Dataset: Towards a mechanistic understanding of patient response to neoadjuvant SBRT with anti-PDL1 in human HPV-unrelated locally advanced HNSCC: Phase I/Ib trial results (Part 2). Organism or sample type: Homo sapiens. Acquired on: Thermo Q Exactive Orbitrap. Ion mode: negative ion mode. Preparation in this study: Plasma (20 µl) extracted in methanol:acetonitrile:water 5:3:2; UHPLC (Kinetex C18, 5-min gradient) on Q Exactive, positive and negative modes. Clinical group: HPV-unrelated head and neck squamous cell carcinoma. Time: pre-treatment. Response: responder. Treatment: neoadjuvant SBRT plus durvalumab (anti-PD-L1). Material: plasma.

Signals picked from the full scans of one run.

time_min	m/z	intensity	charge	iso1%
0.40	151.014	4.7e3	-	-
0.41	228.964	6.2e3	-	-
0.42	203.092	5.5e3	-	-
0.42	151.025	5.1e3	-	-
0.42	167.045	4.9e3	-	-
0.43	163.839	1.6e4	-	-
0.43	176.951	5.8e3	-	-
0.43	153.913	4.7e3	-	-
0.43	148.014	4.5e3	-	-
0.44	187.888	4.6e3	-	-
0.44	216.966	4.5e3	-	-
0.44	116.042	4.5e3	-	-
0.45	192.928	5.4e4	-	-
0.45	91.930	3.0e4	-	-
0.45	207.941	2.5e4	-	-
0.45	177.967	1.9e4	-	-
0.45	92.928	1.9e4	-	-
0.45	235.973	9.7e3	-	-
0.45	121.941	6.8e3	-	-
0.45	176.970	6.5e3	-	-
0.45	165.930	6.5e3	-	-
0.45	173.117	6.0e3	-	-
0.45	145.024	5.7e3	-	-
0.45	183.897	5.3e3	-	-
0.45	124.893	5.0e3	-	-
0.45	177.859	4.8e3	-	-
0.45	189.966	4.7e3	-	-
0.45	97.028	4.7e3	-	-
0.46	118.926	1.8e4	-	-
0.46	165.836	1.7e4	-	-
0.46	243.909	1.5e4	-	-
0.46	234.975	1.4e4	-	-
0.46	208.939	1.3e4	-	-
0.46	232.921	8.2e3	-	-
0.46	127.872	6.3e3	-	-
0.46	128.070	5.3e3	-	-
0.46	254.926	5.0e3	-	-
0.46	238.870	4.7e3	-	-
0.46	142.040	4.5e3	-	-
0.48	111.044	4.8e3	-	-
0.48	136.893	1.4e4	-	-
0.48	159.040	7.4e3	-	-
0.48	94.040	7.0e3	-	-
0.48	260.916	6.8e3	-	-
0.48	212.849	6.3e3	-	-
0.48	74.960	6.1e3	-	-
0.48	116.078	6.1e3	-	-
0.48	123.007	6.0e3	-	-
0.48	112.050	5.5e3	-	-
0.48	184.889	5.4e3	-	-
0.48	126.864	5.0e3	-	-
0.48	144.029	4.9e3	-	-
0.49	91.029	1.5e5	-	-
0.49	148.918	2.8e4	-	-
0.49	220.960	1.6e4	-	-
0.49	148.938	7.4e3	-	-
0.49	145.014	6.8e3	-	-
0.49	162.954	5.0e3	-	-
0.49	221.121	4.2e3	-	-
0.50	203.936	7.4e3	-	-
0.50	232.975	6.7e3	-	-
0.50	207.105	6.1e3	-	-
0.50	123.038	5.9e3	-	-
0.50	151.025	5.2e3	-	-
0.50	88.039	5.0e3	-	-
0.51	261.914	5.7e3	-	-
0.51	117.020	4.6e3	-	-
0.51	105.959	4.5e3	-	-
0.52	138.889	7.8e3	-	-
0.52	222.955	6.4e3	-	-
0.52	187.987	5.5e3	-	-
0.54	460.924	6.3e4	-	-
0.55	231.457	1.9e5	-	-
0.55	282.916	5.0e4	-	-
0.55	447.958	1.4e5	-	-
0.55	294.993	1.2e5	-	-
0.55	183.946	1.0e5	-	-
0.55	460.948	8.6e4	-	-
0.55	259.007	7.7e4	-	-
0.55	283.914	3.4e4	-	-
0.56	217.016	1.3e5	-	-
0.56	495.883	5.5e4	-	-
0.56	189.931	1.9e5	-	-
0.56	880.936	1.2e5	1	78
0.56	488.869	8.5e4	-	-
0.56	877.935	6.1e4	-	-
0.56	687.910	5.8e4	-	-
0.56	688.908	5.0e4	-	-
0.57	229.454	1.9e5	-	-
0.57	879.938	1.1e5	-	-
0.57	861.966	6.6e4	-	-
0.57	685.904	6.3e4	-	-
0.58	99.990	1.9e5	-	-
0.58	97.003	1.9e5	-	-
0.58	303.952	1.9e5	-	-
0.58	653.974	1.0e5	-	-
0.58	252.946	9.2e4	-	-
0.58	426.963	8.4e4	-	-
0.58	649.966	7.3e4	-	-
0.58	872.921	7.1e4	-	-
0.58	636.985	6.3e4	-	-
0.58	116.948	2.0e5	-	-
0.58	118.943	9.6e4	-	-
0.58	876.933	9.0e4	-	-
0.59	683.904	1.2e5	-	-
0.59	355.892	7.9e4	-	-
0.59	171.997	1.1e5	-	-
0.59	103.039	1.1e5	-	-
0.59	680.896	1.1e5	1	62
0.59	878.937	1.1e5	-	-
0.59	88.953	1.0e5	-	-
0.60	145.966	1.5e5	-	-
0.60	143.950	1.4e5	-	-
0.60	442.873	1.9e5	-	-
0.60	145.941	1.5e5	-	-
0.60	98.963	1.3e5	-	-
0.61	130.964	1.6e5	-	-
0.61	158.959	1.3e5	-	-
0.62	88.986	1.8e5	-	-
0.62	860.967	1.2e5	-	-
0.63	132.029	1.8e5	-	-
0.63	134.035	1.3e5	-	-
0.64	84.008	1.6e5	-	-
0.64	140.045	9.8e4	-	-
0.65	114.018	8.2e4	-	-
0.65	446.881	1.8e5	-	-
0.65	122.035	1.6e5	-	-
0.65	125.034	1.5e5	-	-
0.65	136.050	1.4e5	-	-
0.65	111.019	1.3e5	-	-
0.65	96.008	1.3e5	-	-
0.65	103.951	1.2e5	-	-
0.65	110.035	1.0e5	-	-
0.66	308.916	2.0e5	-	-
0.66	113.980	2.0e5	-	-
0.66	404.935	1.9e5	-	-
0.66	552.929	1.8e5	-	-
0.66	456.910	1.7e5	-	-
0.66	174.087	1.7e5	-	-
0.66	362.992	1.6e5	-	-
0.66	374.906	1.6e5	-	-
0.66	131.045	1.6e5	-	-
0.66	389.006	1.5e5	-	-
0.66	292.987	1.5e5	-	-
0.66	335.034	1.5e5	-	-
0.66	200.053	1.4e5	-	-
0.66	512.972	1.4e5	-	-
0.66	283.020	1.3e5	-	-
0.66	486.938	1.1e5	-	-
0.66	390.919	1.1e5	-	-
0.66	133.049	9.1e4	-	-
0.66	472.922	8.7e4	-	-
0.67	142.011	1.9e5	-	-
0.67	469.029	1.7e5	-	-
0.67	403.021	1.6e5	-	-
0.67	538.913	1.5e5	-	-
0.67	384.974	1.4e5	-	-
0.67	253.809	1.3e5	-	-
0.67	619.020	1.1e5	-	-
0.67	73.028	1.1e5	-	-
0.67	377.007	1.1e5	-	-
0.67	471.008	9.4e4	-	-
0.67	102.055	1.9e5	-	-
0.67	144.065	1.4e5	-	-
0.67	120.011	7.5e4	-	-
0.68	168.077	5.2e4	-	-
0.68	163.060	1.7e5	-	-
0.68	147.065	1.3e5	-	-
0.69	181.050	1.9e5	-	-
0.69	137.023	1.9e5	-	-
0.69	334.050	1.8e5	-	-
0.69	487.208	1.8e5	-	-
0.69	280.077	1.8e5	-	-
0.69	216.031	1.7e5	-	-
0.69	188.986	1.7e5	-	-
0.69	159.065	1.7e5	-	-
0.69	219.033	1.4e5	-	-
0.69	183.027	1.4e5	-	-
0.69	594.748	1.4e5	-	-
0.69	215.092	1.3e5	-	-
0.69	217.108	1.3e5	-	-
0.69	421.070	1.3e5	-	-
0.69	435.086	1.3e5	-	-
0.69	844.755	1.3e5	-	-
0.69	650.775	1.2e5	-	-
0.69	261.051	1.2e5	-	-
0.69	185.081	1.2e5	-	-
0.69	367.098	1.1e5	-	-
0.69	362.081	1.1e5	-	-
0.69	760.690	1.0e5	-	-
0.69	416.053	1.0e5	-	-
0.69	197.067	1.0e5	-	-
0.69	174.029	9.3e4	-	-
0.69	306.961	9.3e4	-	-
0.69	848.752	7.6e4	-	-
0.69	948.740	7.5e4	-	-
0.69	171.066	6.3e4	-	-
0.69	100.039	4.3e4	-	-
0.69	906.694	1.9e5	-	-
0.69	920.710	1.8e5	-	-
